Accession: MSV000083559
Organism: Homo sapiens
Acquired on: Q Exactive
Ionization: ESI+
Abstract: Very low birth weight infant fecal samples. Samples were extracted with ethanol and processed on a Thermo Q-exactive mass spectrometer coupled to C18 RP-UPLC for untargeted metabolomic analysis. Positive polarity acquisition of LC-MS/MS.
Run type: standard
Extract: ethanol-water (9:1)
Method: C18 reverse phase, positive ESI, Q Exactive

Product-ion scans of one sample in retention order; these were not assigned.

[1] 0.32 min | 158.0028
Product m/z           I
     55.935         115
     78.997          69
     79.021         359
     84.960         230
     90.948          33
     95.086          43
     97.008         347
     97.065          83
    102.970          40
    106.992         526
    111.080          41
    111.968         101
    115.964          38
    125.003         999
    125.961          39
    128.951         183
    129.978          33
    130.982          50
    135.945          75
    144.998          34
    146.961          80
    153.956          41

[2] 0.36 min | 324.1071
Product m/z           I
     87.044         112
     89.060          23
    192.102         999
    193.105         185
    260.958          25
    324.106          27

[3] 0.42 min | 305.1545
Product m/z           I
     58.001          22
     90.977         149
    111.117          43
    232.060          45
    234.981          28
    253.882          34
    305.157         999

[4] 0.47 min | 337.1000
Product m/z           I
     84.076          17
    192.102         472
    260.831          17
    337.104         999

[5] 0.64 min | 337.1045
Product m/z           I
     80.867          18
    130.823          16
    178.122          40
    183.162          18
    192.102         100
    194.994          18
    246.148          24
    258.149          37
    276.159         183
    294.169          74
    322.768          18
    337.105         999

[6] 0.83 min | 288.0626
Product m/z           I
     55.923          25
     57.070          28
     90.977         999
    111.044          69
    154.087         126
    158.916          33
    212.092         143
    220.934         309
    224.093         257
    225.757          30
    237.908          72
    242.103          71
    288.062         290

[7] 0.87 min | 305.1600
Product m/z           I
     56.999          23
     57.070          27
     90.977         190
    232.074         205
    233.078          34
    260.068         121
    305.156         999

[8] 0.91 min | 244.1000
Product m/z           I
     67.054          35
     73.029          33
     85.065          31
     97.101          37
    115.037         240
    123.080          34
    154.086          37
    198.091         381
    198.989         711
    199.094          49
    226.086         160
    244.097         999

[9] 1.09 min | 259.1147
Product m/z           I
     79.054          59
     97.065          64
    138.055         114
    154.085         119
    196.097         327
    224.092         344
    234.951         100
    235.913          68
    242.080          92
    242.102         442
    259.115         999

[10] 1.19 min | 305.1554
Product m/z           I
     90.977         137
    246.026          34
    253.880          40
    276.108          31
    305.156         999

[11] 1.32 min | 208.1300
Product m/z           I
     58.066          86
     73.029          27
     81.070          26
     84.960         999
     87.044          37
    102.970         145
    103.039          25
    105.034          79
    120.980          43
    121.065          40
    125.986         281
    143.997         469
    149.060         403
    149.097          35
    150.065          83
    151.111          39
    162.008          30
    174.986          45
    177.055          26
    181.029          35
    184.969         299
    208.133         401

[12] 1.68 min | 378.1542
Product m/z           I
    188.106         233
    189.113          82
    228.102         999
    229.105         131
    288.122         163
    289.125          24
    302.138         102
    378.153         117

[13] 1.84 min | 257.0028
Product m/z           I
     84.960         184
     89.060         999
     90.063          28
     96.943          30
    111.045          27
    133.086         564
    134.089          35
    140.068         890
    141.913          31
    158.928         138
    176.938          57
    177.113          61
    204.933         114
    212.071         334
    228.973          36
    230.081          69
    232.929         276
    239.148         592
    240.152          37
    250.938         118
    257.003         593

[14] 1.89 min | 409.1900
Product m/z           I
    178.086          98
    180.101          20
    188.107         111
    206.118          23
    228.066         183
    228.102          95
    246.076          77
    256.097         193
    274.107         223
    275.109          30
    300.086          55
    318.097         999
    319.101         221
    336.108         187
    346.129          92
    364.138         420
    365.142          79

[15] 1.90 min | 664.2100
Product m/z           I
    137.021          42
    188.107          20
    191.031          39
    207.027         182
    210.089         999
    211.092         116
    228.100         815
    229.103          91
    301.073          78
    323.055          40
    324.119          91
    342.131         196
    368.111         161
    369.114          33
    386.121         887
    387.123         152

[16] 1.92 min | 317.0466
Product m/z           I
     92.049         100
    108.044         219
    116.028          86
    149.060          77
    150.063          84
    156.011         999
    157.015          84
    158.007          49
    271.032         490
    272.034          75
    272.091         106
    273.027          77
    290.102         163
    317.047          22

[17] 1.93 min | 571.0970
Product m/z           I
    146.069          35
    293.013         185
    301.072         999
    302.075         139

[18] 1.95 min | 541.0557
Product m/z           I
     92.049          94
    108.044         147
    116.028          36
    156.011         999
    157.015          60
    271.032         619
    272.034          67

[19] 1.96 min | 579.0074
Product m/z           I
    271.031          62
    272.000          90
    301.073         947
    302.075          82
    308.987         628
    309.989          78
    312.734          61
    344.999         999
    346.002          87
    363.012         140
    485.302          97
    579.001         229

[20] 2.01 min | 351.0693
Product m/z           I
     54.981          13
     64.021          13
     87.044          61
     90.977         123
    173.095         426
    174.098          21
    205.085         458
    206.088          26
    282.907          26
    334.165          78
    351.070         999

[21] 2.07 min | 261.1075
Product m/z           I
     90.977         735
    123.081          64
    193.887          62
    197.013          99
    253.969          58
    261.109         999

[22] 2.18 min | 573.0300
Product m/z           I
     92.049          93
    108.044         203
    109.048          34
    156.011         999
    157.015         172
    158.007         145
    285.020         136
    286.022          95
    287.017         448
    288.021         121
    289.013          21

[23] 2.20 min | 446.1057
Product m/z           I
     56.918          13
     59.029          15
     91.058          56
    136.112          18
    140.068         117
    152.107          27
    162.090          35
    167.055          21
    225.102          26
    225.139          32
    253.132         110
    254.140         202
    269.128          34
    285.120          25
    286.129         163
    287.133          26
    358.988          19
    415.113         129
    416.115          32
    446.103         999

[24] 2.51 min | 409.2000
Product m/z           I
     74.097          25
     90.977          31
     98.047          27
    103.093          25
    110.922          23
    208.178          28
    210.123          29
    222.112         113
    250.109          33
    364.140         999
    365.141         235
    368.111         273
    369.114          31
    380.095          29

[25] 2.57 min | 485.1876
Product m/z           I
     92.050          91
    108.045         178
    130.854          24
    140.068         139
    156.011         384
    156.077         399
    190.929          24
    218.023          53
    245.102          45
    253.132          29
    311.080         999
    312.083         178
    313.081          27
    350.032          25
    352.015          24
    355.045         253
    367.040         186
    368.043          43
    385.048         272
    417.015          40

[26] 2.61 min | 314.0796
Product m/z           I
     68.050          33
     92.050         288
     93.053          46
    108.044         465
    109.048          80
    149.060         128
    154.061          38
    155.069          76
    156.012         127
    156.077         999
    157.015          94
    157.081         176
    158.007         750
    158.082         104
    159.010          66
    173.058          41
    220.018         133
    230.080          31
    245.103         221
    246.106          54
    247.108          66
    314.080         278

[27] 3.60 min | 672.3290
Product m/z           I
    268.097         999
    269.100         149
    286.107         238
    287.110          39
    314.138         375
    315.141          68

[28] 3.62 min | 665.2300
Product m/z           I
    336.120         436
    337.124          87
    352.093         999
    353.097         193

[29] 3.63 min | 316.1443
Product m/z           I
    268.097         151
    269.100         999
    270.102         159
    286.107          23
    287.110         171
    288.113          24

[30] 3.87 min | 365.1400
Product m/z           I
     57.070          53
     59.050         134
     76.958          56
     80.948          74
     90.977          77
    272.195          69
    365.135         999

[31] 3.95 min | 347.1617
Product m/z           I
     52.941          42
     54.928          46
     80.948         585
     87.012          59
     90.977         261
    129.054          66
    220.934          64
    333.386          74
    347.161         999

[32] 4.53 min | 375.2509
Product m/z           I
     53.018          22
     58.016          21
     80.948          42
     90.977         190
    161.988          23
    375.251         999

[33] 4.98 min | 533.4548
Product m/z           I
     59.050          48
     63.088          45
     64.978          67
     66.889          39
     80.948          64
    146.150          54
    201.041          47
    208.125          61
    333.278         111
    356.205          47
    397.740          52
    533.455         999

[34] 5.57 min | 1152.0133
Product m/z           I
     95.085          24
    174.897          23
    252.268          34
    264.269         211
    265.273          29
    305.245          36
    362.171          23
    587.500         999
    588.506         312
   1051.699          29

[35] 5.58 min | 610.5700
Product m/z           I
     67.055          59
     82.065          43
     91.057          50
    224.237         214
    236.237         999
    237.241         155
    252.268         249
    254.248         116
    264.268         985
    265.272         212
    281.294         118
    282.278         354
    299.306         103
    309.326          99
    310.309         292
    311.292         196
    327.226         614
    328.231         153
    562.556          50
    565.566          58
    574.553         149
    575.558          92

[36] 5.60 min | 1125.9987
Product m/z           I
    141.833          24
    144.974          25
    180.939          21
    182.873          24
    264.268         111
    269.187          23
    305.245          97
    560.509          39
    561.487         596
    562.483         200
    576.525          27
    587.501         999
    588.505         310
    592.976          23

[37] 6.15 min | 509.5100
Product m/z           I
     57.070          50
     71.086          27
     73.029          26
     89.060          26
    226.216          89
    236.237         155
    253.264         284
    254.247         999
    255.252         164
    264.268         263
    271.275         236
    272.277          30
    281.295         279
    282.278         907
    283.282         164
    299.305         211
    300.309          32
    309.325          32
    310.309          63
    509.504         111

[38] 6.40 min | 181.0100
Product m/z           I
     57.935          42
     98.961          97
    114.956          26
    116.972         999
    117.981          40
    125.972          54
    138.102          32
    139.098          31
    139.988         868
    140.082          39
    140.996         172
    141.066          31
    148.962          28
    164.082          54

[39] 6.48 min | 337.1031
Product m/z           I
     56.068          26
     90.977          28
    101.060          36
    111.919          31
    182.009          33
    187.923          31
    296.150         122
    337.104         999

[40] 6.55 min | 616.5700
Product m/z           I
     57.071          39
     59.050          64
     63.969          26
     70.103          24
     71.086          33
     83.086          22
     87.044          36
     95.086          32
    107.086          32
    192.976          28
    311.292          38
    616.569         999

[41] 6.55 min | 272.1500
Product m/z           I
     64.978          24
    124.087         100
    135.003          50
    148.087          45
    149.070          33
    149.082          22
    153.808          20
    162.998         100
    168.065          30
    184.888          21
    190.097          35
    213.116          24
    230.140         540
    231.124         212
    231.144          82
    232.069         317
    272.150         999

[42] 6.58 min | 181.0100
Product m/z           I
     57.935          35
     59.061          26
     98.961          96
    114.956          29
    116.972         999
    117.981          43
    121.065          21
    121.076          21
    125.972          59
    136.087          25
    138.102          80
    139.087          27
    139.098          59
    139.988         986
    140.069          31
    140.082          86
    140.996         180
    141.066          46
    148.962          31
    163.098          21
    164.082          86

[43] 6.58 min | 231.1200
Product m/z           I
     83.061         260
     87.977         181
     90.977          97
    104.008         161
    107.060         137
    118.950          80
    119.957          49
    120.964          62
    121.973         163
    123.972          49
    124.087          54
    130.024          42
    147.952          48
    148.087         224
    149.070         131
    150.066         551
    162.998         148
    165.962         186
    167.962          78
    189.114         118
    190.097         165
    231.123         999

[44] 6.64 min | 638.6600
Product m/z           I
     95.086          46
    199.239          41
    236.238          95
    264.268         188
    309.326         303
    310.310         999
    311.313         197
    327.336         216
    454.473          41
    547.489          46
    593.600         200

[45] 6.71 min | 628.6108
Product m/z           I
     57.070          23
     59.050          23
     60.045          28
     67.055          25
     79.055          20
     81.070          27
     82.065          71
     95.086          26
    250.253          38
    252.269          78
    262.253         615
    262.279          32
    263.256         115
    264.268         999
    265.272         226
    280.263          36
    282.279          98
    309.280          31
    588.533          24

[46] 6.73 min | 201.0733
Product m/z           I
     59.061          19
     90.977         789
     91.980          19
    123.906          17
    128.143         127
    159.092          28
    160.087          72
    161.019          26
    161.069          32
    161.082          19
    161.095          35
    161.107          27
    162.116          21
    184.045          31
    198.158          18
    201.073         999

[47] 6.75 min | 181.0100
Product m/z           I
     57.935          39
     59.061          54
     98.961         100
    114.956          36
    116.972         999
    117.980          50
    121.065          47
    121.076          40
    122.071          45
    123.055          31
    123.092          32
    125.972          61
    136.087          43
    138.103         125
    139.086          63
    139.098          84
    139.988         927
    140.068          56
    140.082         125
    140.996         203
    141.066          60
    164.082         109

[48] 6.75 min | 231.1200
Product m/z           I
     83.061         184
     87.977         203
     90.977         173
    104.008         211
    105.003          53
    107.060          99
    118.949          53
    119.957          49
    120.965          49
    121.973         103
    123.972          40
    143.980          35
    147.013          38
    148.087         234
    149.071         227
    150.066         460
    162.998         287
    165.963         125
    167.962          55
    189.114         148
    190.097         244
    231.123         999

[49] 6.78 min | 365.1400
Product m/z           I
     63.903          57
     64.978          75
     73.029          71
     90.977         582
    115.083          52
    152.148          52
    158.964          74
    159.968          76
    215.097          58
    275.875          69
    365.135         999

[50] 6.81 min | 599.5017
Product m/z           I
     64.978          44
     73.029          52
     86.945          33
     90.977         405
    130.951          35
    158.964         265
    226.952         408
    280.034          36
    317.245         189
    488.770          40
    599.501         999

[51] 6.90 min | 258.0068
Product m/z           I
     80.948         129
     87.977         999
     90.977          86
    104.008         586
    105.004         108
    147.014         166
    148.009          59
    190.020         217

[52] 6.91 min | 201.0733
Product m/z           I
     90.977         999
    128.144         132
    160.087          30
    161.069          64
    161.095          48
    184.045          23
    201.073         844

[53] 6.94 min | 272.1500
Product m/z           I
     64.978          23
     87.977          11
     90.977          40
    104.008          14
    124.087          41
    135.003          91
    148.087          16
    149.071          48
    162.998         119
    167.133          10
    184.889          21
    190.057          10
    190.099          12
    190.970          13
    221.751          10
    230.140         438
    231.124         209
    231.144          51
    232.069         226
    232.126          16
    254.247          12
    272.150         999

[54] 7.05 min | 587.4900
Product m/z           I
     54.933          22
     64.978          49
     80.948          46
     90.977         109
    129.151          30
    158.964          66
    162.997          34
    216.922          67
    226.952          60
    240.811          32
    316.980          34
    333.277         111
    447.310          35
    587.498         999

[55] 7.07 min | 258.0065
Product m/z           I
     80.948         165
     87.977         999
     90.977          90
    104.008         714
    105.004         117
    147.014         157
    148.009          64
    190.020         221

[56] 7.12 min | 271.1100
Product m/z           I
     90.977         106
    108.077          22
    124.087         112
    133.982          21
    135.003         384
    148.087         101
    149.071          85
    162.998         248
    184.889          88
    225.110          30
    230.140         999
    230.163          38
    231.124         396

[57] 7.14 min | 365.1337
Product m/z           I
     64.978          75
     89.060          47
     90.977         927
     91.980          52
    119.007          37
    124.999          35
    136.898          44
    158.964         278
    159.967          56
    160.968          49
    162.998          59
    255.848          49
    261.709          41
    269.123          41
    365.136         999

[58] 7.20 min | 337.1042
Product m/z           I
     57.070          14
     64.978          23
     90.977         349
    111.901          11
    132.987          16
    140.019          14
    158.964         172
    172.087          21
    178.009          11
    213.114          21
    226.825          14
    226.952         106
    296.115          14
    296.150          19
    337.104         999

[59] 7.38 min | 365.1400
Product m/z           I
     62.922          33
     64.978         104
     73.029          45
     87.977          51
     90.977         880
     91.980         193
     92.981          64
    153.146          39
    158.964         332
    159.968          88
    160.968          58
    161.019          58
    162.998          90
    226.952          53
    365.136         999

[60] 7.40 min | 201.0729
Product m/z           I
     59.061          24
     90.977         999
    128.143          51
    160.087          35
    161.069          43
    184.045          44
    201.073         712
